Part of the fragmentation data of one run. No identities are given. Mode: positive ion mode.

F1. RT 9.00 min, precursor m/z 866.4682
peak_mz:356.0755 y:100
peak_mz:341.0117 y:97
peak_mz:461.3258 y:82
peak_mz:266.9966 y:81
peak_mz:211.0204 y:62
peak_mz:225.0403 y:61
peak_mz:355.0757 y:58
peak_mz:285.0131 y:57
peak_mz:283.0328 y:56
peak_mz:329.3293 y:48
peak_mz:598.3645 y:45
peak_mz:343.0105 y:44
peak_mz:326.9655 y:43
peak_mz:299.0650 y:42

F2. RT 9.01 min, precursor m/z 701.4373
peak_mz:645.3629 y:100
peak_mz:698.4776 y:37
peak_mz:647.3800 y:36
peak_mz:646.3577 y:24
peak_mz:698.9670 y:22
peak_mz:498.2762 y:22
peak_mz:301.0631 y:21
peak_mz:355.1378 y:20
peak_mz:495.2723 y:20
peak_mz:497.2622 y:19
peak_mz:226.9521 y:18
peak_mz:291.1656 y:15
peak_mz:228.1543 y:15
peak_mz:195.8065 y:14

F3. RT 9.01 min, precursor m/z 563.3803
peak_mz:563.3771 y:100
peak_mz:561.3775 y:33
peak_mz:224.1460 y:13
peak_mz:209.1810 y:12
peak_mz:478.2304 y:12
peak_mz:505.2873 y:12
peak_mz:108.0863 y:11
peak_mz:466.7660 y:11
peak_mz:226.9526 y:11
peak_mz:381.8414 y:10
peak_mz:503.4323 y:10
peak_mz:545.3729 y:10
peak_mz:109.1005 y:10
peak_mz:423.2243 y:10

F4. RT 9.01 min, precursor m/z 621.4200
peak_mz:240.9592 y:100
peak_mz:621.4132 y:70
peak_mz:579.3304 y:62
peak_mz:577.3339 y:60
peak_mz:242.9561 y:55
peak_mz:578.3430 y:36
peak_mz:411.1416 y:31
peak_mz:409.1476 y:30
peak_mz:412.1486 y:17
peak_mz:241.9634 y:17
peak_mz:186.9511 y:17
peak_mz:581.4573 y:16
peak_mz:168.8433 y:13
peak_mz:387.2272 y:13

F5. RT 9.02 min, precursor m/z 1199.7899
peak_mz:537.3918 y:100
peak_mz:1199.7728 y:69
peak_mz:538.3950 y:25
peak_mz:685.4349 y:20
peak_mz:539.3922 y:19
peak_mz:686.4180 y:15
peak_mz:1197.7592 y:13
peak_mz:226.9557 y:11
peak_mz:921.5676 y:10
peak_mz:169.1227 y:10
peak_mz:288.9319 y:9
peak_mz:922.5827 y:9
peak_mz:641.8486 y:8
peak_mz:265.9661 y:8

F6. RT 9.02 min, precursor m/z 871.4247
peak_mz:685.4600 y:100
peak_mz:332.0598 y:92
peak_mz:226.9536 y:89
peak_mz:225.0606 y:80
peak_mz:229.0142 y:79
peak_mz:285.9984 y:76
peak_mz:194.0145 y:74
peak_mz:259.2384 y:74
peak_mz:654.3278 y:74
peak_mz:283.0753 y:73
peak_mz:285.0270 y:73
peak_mz:488.8564 y:73
peak_mz:210.0541 y:71
peak_mz:489.2614 y:71

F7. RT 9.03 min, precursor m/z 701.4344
peak_mz:701.4279 y:100
peak_mz:645.3658 y:67
peak_mz:646.3713 y:33
peak_mz:158.9635 y:23
peak_mz:228.1545 y:21
peak_mz:698.9919 y:20
peak_mz:226.9509 y:20
peak_mz:497.2783 y:16
peak_mz:242.0558 y:14
peak_mz:647.3804 y:14
peak_mz:699.4459 y:13
peak_mz:655.3469 y:13
peak_mz:617.3820 y:13
peak_mz:697.6701 y:11

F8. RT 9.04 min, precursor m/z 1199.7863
peak_mz:1199.7694 y:100
peak_mz:537.3923 y:29
peak_mz:685.4395 y:19
peak_mz:219.1761 y:19
peak_mz:538.4014 y:17
peak_mz:1197.7709 y:10
peak_mz:677.3689 y:7
peak_mz:686.4519 y:7
peak_mz:922.5934 y:7
peak_mz:1152.4698 y:7
peak_mz:493.2362 y:7
peak_mz:565.3341 y:7
peak_mz:1197.9012 y:7
peak_mz:1139.1373 y:6

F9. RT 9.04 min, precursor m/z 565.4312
peak_mz:563.3740 y:100
peak_mz:158.9630 y:44
peak_mz:226.9544 y:24
peak_mz:310.3123 y:14
peak_mz:72.0320 y:12
peak_mz:308.0969 y:12
peak_mz:247.1419 y:11
peak_mz:282.2753 y:11
peak_mz:206.9161 y:11
peak_mz:430.3129 y:11
peak_mz:487.3134 y:10
peak_mz:525.4249 y:10
peak_mz:210.8482 y:9
peak_mz:562.3629 y:9

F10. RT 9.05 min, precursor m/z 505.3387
peak_mz:505.3326 y:100
peak_mz:503.3138 y:28
peak_mz:190.0951 y:27
peak_mz:503.8275 y:27
peak_mz:81.8832 y:26
peak_mz:101.0255 y:24
peak_mz:169.9988 y:23
peak_mz:465.9153 y:22
peak_mz:184.8947 y:21
peak_mz:243.1233 y:21
peak_mz:187.9471 y:21
peak_mz:203.1288 y:21
peak_mz:383.2196 y:21
peak_mz:460.7744 y:21

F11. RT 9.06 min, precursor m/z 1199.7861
peak_mz:1199.7712 y:100
peak_mz:537.3942 y:36
peak_mz:1197.7666 y:27
peak_mz:219.1765 y:15
peak_mz:226.9554 y:14
peak_mz:1196.7146 y:13
peak_mz:686.4405 y:12
peak_mz:897.5821 y:12
peak_mz:353.1067 y:12
peak_mz:553.3859 y:11
peak_mz:185.1174 y:10
peak_mz:921.5785 y:10
peak_mz:1195.7218 y:10
peak_mz:535.7760 y:9

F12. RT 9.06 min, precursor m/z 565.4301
peak_mz:563.3752 y:100
peak_mz:158.9638 y:35
peak_mz:226.9498 y:27
peak_mz:122.0952 y:19
peak_mz:428.1440 y:19
peak_mz:130.1589 y:18
peak_mz:521.4763 y:17
peak_mz:109.1006 y:17
peak_mz:175.1520 y:16
peak_mz:366.3521 y:16
peak_mz:523.4052 y:16
peak_mz:157.0942 y:16
peak_mz:353.2077 y:15
peak_mz:184.0763 y:15

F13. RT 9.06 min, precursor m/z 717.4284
peak_mz:497.2780 y:100
peak_mz:498.2789 y:27
peak_mz:441.2141 y:17
peak_mz:499.2849 y:12
peak_mz:226.9549 y:12
peak_mz:443.2235 y:12
peak_mz:329.7936 y:11
peak_mz:495.3247 y:11
peak_mz:611.3906 y:11
peak_mz:526.3462 y:11
peak_mz:129.9931 y:10
peak_mz:176.1358 y:10
peak_mz:714.4671 y:10
peak_mz:268.9674 y:9

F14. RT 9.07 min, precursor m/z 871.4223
peak_mz:213.1475 y:100
peak_mz:283.0521 y:96
peak_mz:149.0487 y:86
peak_mz:611.4004 y:77
peak_mz:838.5558 y:77
peak_mz:250.1610 y:73
peak_mz:226.9577 y:70
peak_mz:288.0206 y:66
peak_mz:135.0010 y:65
peak_mz:136.1133 y:65
peak_mz:145.0847 y:65
peak_mz:267.0385 y:65
peak_mz:537.4236 y:65
peak_mz:274.2614 y:64

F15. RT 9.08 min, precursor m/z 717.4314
peak_mz:497.2790 y:100
peak_mz:498.2799 y:43
peak_mz:151.1098 y:27
peak_mz:178.1568 y:15
peak_mz:187.1156 y:15
peak_mz:441.2244 y:14
peak_mz:397.2765 y:13
peak_mz:135.1188 y:13
peak_mz:496.7516 y:13
peak_mz:714.4647 y:13
peak_mz:675.0055 y:13
peak_mz:715.4889 y:13
peak_mz:343.3905 y:12
peak_mz:119.0813 y:11

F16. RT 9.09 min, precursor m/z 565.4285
peak_mz:563.3770 y:100
peak_mz:565.4288 y:94
peak_mz:226.9505 y:46
peak_mz:525.3997 y:31
peak_mz:521.3791 y:28
peak_mz:282.2856 y:24
peak_mz:270.7261 y:23
peak_mz:526.4188 y:22
peak_mz:184.8898 y:20
peak_mz:544.9916 y:20
peak_mz:363.1019 y:19
peak_mz:434.2726 y:19
peak_mz:187.9114 y:19
peak_mz:311.3330 y:19

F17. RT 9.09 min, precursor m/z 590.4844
peak_mz:588.4071 y:100
peak_mz:549.3943 y:58
peak_mz:547.3972 y:43
peak_mz:107.0727 y:37
peak_mz:149.1351 y:37
peak_mz:570.8362 y:36
peak_mz:551.4279 y:35
peak_mz:308.2748 y:35
peak_mz:588.5032 y:33
peak_mz:220.1738 y:31
peak_mz:309.3101 y:31
peak_mz:269.1761 y:31
peak_mz:424.1132 y:31
peak_mz:167.1046 y:29

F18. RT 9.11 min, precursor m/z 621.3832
peak_mz:313.1805 y:100
peak_mz:314.1830 y:28
peak_mz:553.3857 y:26
peak_mz:554.4361 y:22
peak_mz:242.9600 y:21
peak_mz:388.2812 y:16
peak_mz:579.4502 y:15
peak_mz:315.1717 y:14
peak_mz:94.0666 y:14
peak_mz:139.0710 y:14
peak_mz:351.1082 y:14
peak_mz:259.1646 y:13
peak_mz:581.4681 y:13
peak_mz:618.4226 y:13

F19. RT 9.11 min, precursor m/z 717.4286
peak_mz:497.2773 y:100
peak_mz:498.2812 y:33
peak_mz:441.2136 y:16
peak_mz:715.4564 y:10
peak_mz:714.4969 y:10
peak_mz:661.3618 y:9
peak_mz:717.4183 y:9
peak_mz:541.2854 y:8
peak_mz:715.6180 y:8
peak_mz:499.2825 y:8
peak_mz:515.3490 y:7
peak_mz:661.3003 y:7
peak_mz:715.3899 y:7
peak_mz:122.0973 y:7

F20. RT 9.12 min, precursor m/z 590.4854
peak_mz:588.4105 y:100
peak_mz:547.3915 y:73
peak_mz:189.1630 y:66
peak_mz:319.0818 y:58
peak_mz:95.0898 y:51
peak_mz:184.9060 y:51
peak_mz:453.2684 y:51
peak_mz:395.9506 y:49
peak_mz:471.2786 y:48
peak_mz:587.3856 y:48
peak_mz:408.3308 y:47
peak_mz:122.0948 y:46
peak_mz:549.3994 y:46
peak_mz:100.0495 y:45

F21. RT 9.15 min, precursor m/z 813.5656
peak_mz:813.5566 y:100
peak_mz:200.0654 y:47
peak_mz:179.0986 y:34
peak_mz:199.1400 y:33
peak_mz:108.0925 y:32
peak_mz:810.6739 y:32
peak_mz:121.0221 y:30
peak_mz:318.2614 y:30
peak_mz:269.0684 y:29
peak_mz:437.1851 y:29
peak_mz:405.9296 y:28
peak_mz:306.8962 y:27
peak_mz:518.7662 y:27
peak_mz:541.3275 y:27

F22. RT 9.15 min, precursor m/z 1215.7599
peak_mz:1215.7566 y:100
peak_mz:553.3984 y:60
peak_mz:1213.7070 y:29
peak_mz:171.0565 y:29
peak_mz:497.2844 y:26
peak_mz:129.9908 y:26
peak_mz:442.2936 y:26
peak_mz:493.6825 y:25
peak_mz:196.0210 y:24
peak_mz:313.1768 y:24
peak_mz:429.0832 y:23
peak_mz:226.9377 y:23
peak_mz:314.1842 y:23
peak_mz:1151.4695 y:22

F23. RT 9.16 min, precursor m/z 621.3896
peak_mz:340.3626 y:100
peak_mz:236.9305 y:57
peak_mz:136.0574 y:50
peak_mz:581.4706 y:48
peak_mz:131.9313 y:47
peak_mz:312.3032 y:47
peak_mz:619.3984 y:46
peak_mz:297.1255 y:43
peak_mz:146.9268 y:39
peak_mz:240.9501 y:39
peak_mz:305.8859 y:39
peak_mz:333.0725 y:39
peak_mz:487.3483 y:39
peak_mz:487.2604 y:38

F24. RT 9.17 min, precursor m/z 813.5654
peak_mz:226.9451 y:100
peak_mz:337.8989 y:83
peak_mz:459.7962 y:78
peak_mz:754.5107 y:75
peak_mz:251.8541 y:74
peak_mz:159.9734 y:72
peak_mz:117.0937 y:71
peak_mz:185.1064 y:71
peak_mz:183.1053 y:69
peak_mz:653.3964 y:68
peak_mz:520.9352 y:65
peak_mz:703.8824 y:65
peak_mz:547.3313 y:63
peak_mz:810.2010 y:63

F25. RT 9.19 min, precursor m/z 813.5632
peak_mz:813.5519 y:100
peak_mz:101.0474 y:20
peak_mz:810.2120 y:20
peak_mz:270.2252 y:18
peak_mz:109.0984 y:18
peak_mz:549.3538 y:17
peak_mz:583.8916 y:16
peak_mz:235.1385 y:16
peak_mz:424.3754 y:16
peak_mz:493.2665 y:16
peak_mz:595.0927 y:16
peak_mz:489.8380 y:15
peak_mz:496.7337 y:15
peak_mz:158.9705 y:15

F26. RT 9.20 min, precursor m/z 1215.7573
peak_mz:1215.7596 y:100
peak_mz:553.4044 y:39
peak_mz:226.9475 y:31
peak_mz:1213.7101 y:30
peak_mz:391.1849 y:21
peak_mz:313.1899 y:21
peak_mz:701.4368 y:21
peak_mz:585.8602 y:20
peak_mz:302.9133 y:19
peak_mz:526.8160 y:19
peak_mz:1213.7712 y:19
peak_mz:301.2221 y:19
peak_mz:741.7199 y:19
peak_mz:893.4273 y:19

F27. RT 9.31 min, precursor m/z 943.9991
peak_mz:943.9855 y:100
peak_mz:762.6744 y:48
peak_mz:234.9584 y:41
peak_mz:242.9976 y:40
peak_mz:350.9014 y:38
peak_mz:341.8687 y:37
peak_mz:260.1779 y:35
peak_mz:720.1910 y:34
peak_mz:448.1050 y:33
peak_mz:458.8616 y:33
peak_mz:491.3674 y:33
peak_mz:163.1532 y:32
peak_mz:195.0690 y:32
peak_mz:489.8201 y:32

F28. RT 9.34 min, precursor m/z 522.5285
peak_mz:214.9160 y:100
peak_mz:232.9251 y:93
peak_mz:150.9696 y:76
peak_mz:451.4948 y:60
peak_mz:364.7992 y:59
peak_mz:249.9342 y:55
peak_mz:255.0479 y:55
peak_mz:370.8952 y:54
peak_mz:391.1378 y:53
peak_mz:321.9369 y:51
peak_mz:330.9690 y:50
peak_mz:368.8856 y:50
peak_mz:386.8552 y:49
peak_mz:344.8636 y:48

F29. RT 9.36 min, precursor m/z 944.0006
peak_mz:591.6749 y:100
peak_mz:813.2971 y:92
peak_mz:898.4616 y:89
peak_mz:731.9094 y:81
peak_mz:930.4127 y:78
peak_mz:380.8891 y:76
peak_mz:139.0077 y:75
peak_mz:898.8256 y:71
peak_mz:458.8535 y:70
peak_mz:531.7797 y:65
peak_mz:842.1901 y:65
peak_mz:185.1118 y:64
peak_mz:201.0406 y:62
peak_mz:250.9358 y:62

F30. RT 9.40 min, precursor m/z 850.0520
peak_mz:808.0052 y:100
peak_mz:751.7158 y:38
peak_mz:636.6900 y:31
peak_mz:699.4532 y:30
peak_mz:661.8529 y:28
peak_mz:451.9641 y:27
peak_mz:808.9092 y:27
peak_mz:769.9691 y:27
peak_mz:360.9356 y:26
peak_mz:471.9613 y:25
peak_mz:603.1939 y:25
peak_mz:808.0959 y:25
peak_mz:214.9169 y:24
peak_mz:399.3318 y:24

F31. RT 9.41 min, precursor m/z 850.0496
peak_mz:807.9977 y:100
peak_mz:809.0009 y:52
peak_mz:561.1953 y:43
peak_mz:565.3568 y:41
peak_mz:588.9422 y:38
peak_mz:198.9576 y:37
peak_mz:70.0374 y:34
peak_mz:628.3408 y:34
peak_mz:656.9822 y:33
peak_mz:214.1669 y:32
peak_mz:677.0230 y:32
peak_mz:174.9173 y:29
peak_mz:310.8869 y:28
peak_mz:676.9402 y:28

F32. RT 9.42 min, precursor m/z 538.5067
peak_mz:395.4805 y:100
peak_mz:399.3317 y:43
peak_mz:186.9276 y:40
peak_mz:453.9443 y:40
peak_mz:268.9244 y:34
peak_mz:464.2620 y:34
peak_mz:267.1259 y:34
peak_mz:343.1726 y:34
peak_mz:509.9007 y:34
peak_mz:270.8110 y:33
peak_mz:298.9805 y:33
peak_mz:386.4595 y:32
peak_mz:424.4755 y:32
peak_mz:424.9986 y:32

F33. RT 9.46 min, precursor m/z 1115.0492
peak_mz:194.0357 y:100
peak_mz:196.0334 y:80
peak_mz:195.0352 y:23
peak_mz:523.4453 y:21
peak_mz:818.2535 y:20
peak_mz:164.0289 y:19
peak_mz:179.0105 y:17
peak_mz:977.6639 y:17
peak_mz:892.0176 y:17
peak_mz:64.0435 y:16
peak_mz:145.9391 y:16
peak_mz:158.9454 y:16
peak_mz:169.2002 y:16
peak_mz:886.4861 y:16

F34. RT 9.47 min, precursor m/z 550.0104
peak_mz:115.9622 y:100
peak_mz:133.9668 y:39
peak_mz:113.9673 y:34
peak_mz:325.1003 y:33
peak_mz:460.2227 y:27
peak_mz:52.9004 y:26
peak_mz:545.9510 y:25
peak_mz:411.2032 y:25
peak_mz:289.9305 y:25
peak_mz:393.2541 y:25
peak_mz:241.8789 y:24
peak_mz:319.9320 y:24
peak_mz:117.9610 y:24
peak_mz:446.4256 y:24

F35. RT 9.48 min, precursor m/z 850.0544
peak_mz:807.9937 y:100
peak_mz:665.8993 y:24
peak_mz:471.9616 y:22
peak_mz:688.5270 y:21
peak_mz:834.6863 y:21
peak_mz:318.9113 y:20
peak_mz:697.5652 y:20
peak_mz:807.0258 y:20
peak_mz:675.9689 y:19
peak_mz:450.1932 y:18
peak_mz:755.9292 y:18
peak_mz:543.9744 y:18
peak_mz:607.0472 y:18
peak_mz:740.1164 y:18

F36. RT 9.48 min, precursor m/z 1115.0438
peak_mz:194.0341 y:100
peak_mz:196.0357 y:47
peak_mz:195.0344 y:19
peak_mz:123.9849 y:14
peak_mz:890.1584 y:12
peak_mz:1051.6560 y:12
peak_mz:860.1609 y:12
peak_mz:118.8359 y:11
peak_mz:193.8756 y:10
peak_mz:59.9430 y:10
peak_mz:927.4400 y:10
peak_mz:197.0368 y:10
peak_mz:498.4652 y:10
peak_mz:194.1147 y:9

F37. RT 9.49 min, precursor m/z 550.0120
peak_mz:117.9581 y:100
peak_mz:115.9581 y:94
peak_mz:95.0122 y:64
peak_mz:324.2362 y:47
peak_mz:133.9717 y:42
peak_mz:104.9721 y:36
peak_mz:186.9414 y:36
peak_mz:539.7215 y:35
peak_mz:152.9459 y:34
peak_mz:227.9611 y:34
peak_mz:182.9518 y:33
peak_mz:342.9161 y:33
peak_mz:414.4790 y:32
peak_mz:545.9536 y:32

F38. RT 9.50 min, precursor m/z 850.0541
peak_mz:808.0086 y:100
peak_mz:809.0245 y:45
peak_mz:825.8031 y:43
peak_mz:810.0477 y:33
peak_mz:659.9242 y:32
peak_mz:298.8327 y:30
peak_mz:397.2466 y:30
peak_mz:725.6174 y:28
peak_mz:607.9596 y:27
peak_mz:644.5385 y:27
peak_mz:729.8967 y:26
peak_mz:741.6223 y:26
peak_mz:808.9847 y:26
peak_mz:185.9494 y:25

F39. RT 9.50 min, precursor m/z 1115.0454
peak_mz:194.0373 y:100
peak_mz:196.0350 y:61
peak_mz:176.0186 y:19
peak_mz:827.3939 y:16
peak_mz:175.9904 y:15
peak_mz:895.8024 y:15
peak_mz:151.0149 y:14
peak_mz:931.6633 y:12
peak_mz:155.8070 y:12
peak_mz:197.0337 y:12
peak_mz:812.6498 y:12
peak_mz:195.0386 y:11
peak_mz:921.5155 y:11
peak_mz:922.0128 y:11

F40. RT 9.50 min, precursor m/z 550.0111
peak_mz:115.9607 y:100
peak_mz:189.0645 y:23
peak_mz:184.9482 y:22
peak_mz:403.9388 y:22
peak_mz:403.7908 y:21
peak_mz:208.9708 y:21
peak_mz:480.9760 y:21
peak_mz:317.9381 y:20
peak_mz:337.9500 y:20
peak_mz:133.9725 y:19
peak_mz:351.8769 y:19
peak_mz:174.0026 y:19
peak_mz:242.8643 y:19
peak_mz:342.9137 y:19

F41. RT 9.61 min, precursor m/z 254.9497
peak_mz:168.9383 y:100
peak_mz:160.9171 y:57
peak_mz:111.0780 y:37
peak_mz:183.9438 y:35
peak_mz:169.9196 y:31
peak_mz:213.9225 y:31
peak_mz:173.9632 y:30
peak_mz:168.9226 y:29
peak_mz:183.9168 y:29
peak_mz:150.9111 y:27
peak_mz:217.9350 y:26
peak_mz:133.9138 y:26
peak_mz:199.9246 y:25
peak_mz:234.9463 y:24

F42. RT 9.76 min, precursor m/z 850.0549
peak_mz:807.9952 y:100
peak_mz:808.9999 y:39
peak_mz:563.9595 y:38
peak_mz:675.9532 y:35
peak_mz:711.3631 y:32
peak_mz:161.0172 y:30
peak_mz:556.7302 y:30
peak_mz:544.6199 y:29
peak_mz:680.4458 y:29
peak_mz:507.3651 y:28
peak_mz:524.9722 y:28
peak_mz:621.8873 y:28
peak_mz:368.9811 y:27
peak_mz:549.2559 y:27

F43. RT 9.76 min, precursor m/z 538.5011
peak_mz:443.0010 y:100
peak_mz:311.8705 y:92
peak_mz:338.9313 y:92
peak_mz:237.9578 y:87
peak_mz:454.8589 y:83
peak_mz:489.9526 y:82
peak_mz:239.9730 y:78
peak_mz:386.4755 y:75
peak_mz:401.7858 y:73
peak_mz:433.7336 y:73
peak_mz:415.0749 y:72
peak_mz:350.9554 y:70
peak_mz:397.8499 y:70
peak_mz:466.8260 y:68

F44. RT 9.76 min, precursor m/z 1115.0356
peak_mz:194.0349 y:100
peak_mz:196.0330 y:65
peak_mz:195.0311 y:39
peak_mz:194.1140 y:24
peak_mz:58.0080 y:22
peak_mz:164.9837 y:20
peak_mz:176.0221 y:19
peak_mz:197.0338 y:19
peak_mz:848.9264 y:19
peak_mz:167.0095 y:19
peak_mz:171.0955 y:19
peak_mz:211.9999 y:19
peak_mz:261.0167 y:19
peak_mz:530.6465 y:19

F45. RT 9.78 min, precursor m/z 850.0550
peak_mz:807.9980 y:100
peak_mz:675.9711 y:30
peak_mz:655.9673 y:27
peak_mz:749.1046 y:26
peak_mz:507.4951 y:25
peak_mz:171.9948 y:24
peak_mz:363.0526 y:24
peak_mz:460.9832 y:23
peak_mz:744.4816 y:23
peak_mz:299.9417 y:22
peak_mz:388.9994 y:22
peak_mz:480.0268 y:22
peak_mz:216.9577 y:21
peak_mz:388.9719 y:21

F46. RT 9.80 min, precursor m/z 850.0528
peak_mz:807.9985 y:100
peak_mz:359.9420 y:34
peak_mz:809.0046 y:33
peak_mz:655.9570 y:28
peak_mz:335.2625 y:24
peak_mz:547.1913 y:23
peak_mz:535.7753 y:23
peak_mz:258.9595 y:22
peak_mz:432.9131 y:22
peak_mz:635.9772 y:22
peak_mz:702.0931 y:22
peak_mz:259.9341 y:22
peak_mz:248.9314 y:20
peak_mz:472.9435 y:20

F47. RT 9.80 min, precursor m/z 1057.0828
peak_mz:943.9965 y:100
peak_mz:781.4715 y:63
peak_mz:503.9188 y:47
peak_mz:136.0752 y:41
peak_mz:924.0729 y:41
peak_mz:226.9525 y:40
peak_mz:501.3888 y:35
peak_mz:904.9096 y:34
peak_mz:978.4794 y:33
peak_mz:1013.9391 y:33
peak_mz:1021.9719 y:33
peak_mz:708.0543 y:29
peak_mz:708.6581 y:27
peak_mz:896.8511 y:27

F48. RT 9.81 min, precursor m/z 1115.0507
peak_mz:194.0339 y:100
peak_mz:196.0309 y:44
peak_mz:48.0461 y:19
peak_mz:202.0124 y:15
peak_mz:865.3988 y:13
peak_mz:204.0287 y:12
peak_mz:926.8884 y:12
peak_mz:564.7987 y:12
peak_mz:178.0240 y:12
peak_mz:368.7975 y:11
peak_mz:1058.4697 y:11
peak_mz:192.0200 y:11
peak_mz:1029.9150 y:11
peak_mz:203.9804 y:10

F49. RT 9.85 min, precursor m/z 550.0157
peak_mz:115.9593 y:100
peak_mz:434.2393 y:49
peak_mz:441.4690 y:43
peak_mz:368.4383 y:41
peak_mz:161.2092 y:39
peak_mz:423.8466 y:39
peak_mz:133.9713 y:36
peak_mz:260.9684 y:35
peak_mz:454.8927 y:35
peak_mz:267.9854 y:32
peak_mz:227.0065 y:31
peak_mz:326.8396 y:30
peak_mz:453.9456 y:30
peak_mz:166.9400 y:29

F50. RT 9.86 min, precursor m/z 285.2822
peak_mz:198.9267 y:100
peak_mz:244.9001 y:46
peak_mz:199.0306 y:42
peak_mz:109.1025 y:40
peak_mz:160.9818 y:40
peak_mz:221.0014 y:39
peak_mz:130.9546 y:38
peak_mz:174.9016 y:37
peak_mz:156.9693 y:36
peak_mz:244.9375 y:36
peak_mz:238.8796 y:35
peak_mz:210.8855 y:34
peak_mz:217.8527 y:33
peak_mz:216.0557 y:31

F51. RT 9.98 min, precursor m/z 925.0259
peak_mz:922.0101 y:100
peak_mz:923.0110 y:33
peak_mz:789.9843 y:15
peak_mz:677.9813 y:10
peak_mz:790.9984 y:6
peak_mz:565.9597 y:6
peak_mz:250.9098 y:5
peak_mz:245.9406 y:3
peak_mz:247.9301 y:3
peak_mz:545.9525 y:3
peak_mz:321.9219 y:3
peak_mz:330.9676 y:2
peak_mz:454.9363 y:2
peak_mz:543.9606 y:2

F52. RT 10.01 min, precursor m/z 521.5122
peak_mz:274.9893 y:100
peak_mz:321.9426 y:97
peak_mz:232.9182 y:87
peak_mz:395.4753 y:83
peak_mz:259.9495 y:73
peak_mz:376.3461 y:70
peak_mz:462.9811 y:67
peak_mz:424.4902 y:65
peak_mz:454.9311 y:62
peak_mz:361.7830 y:60
peak_mz:355.2860 y:58
peak_mz:415.7684 y:58
peak_mz:422.8720 y:58
peak_mz:433.9367 y:58

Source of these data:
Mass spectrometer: maXis
Run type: standard
Dose: 10 µM
Extract: methanol
Data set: NIH Pharmacologically Active Library
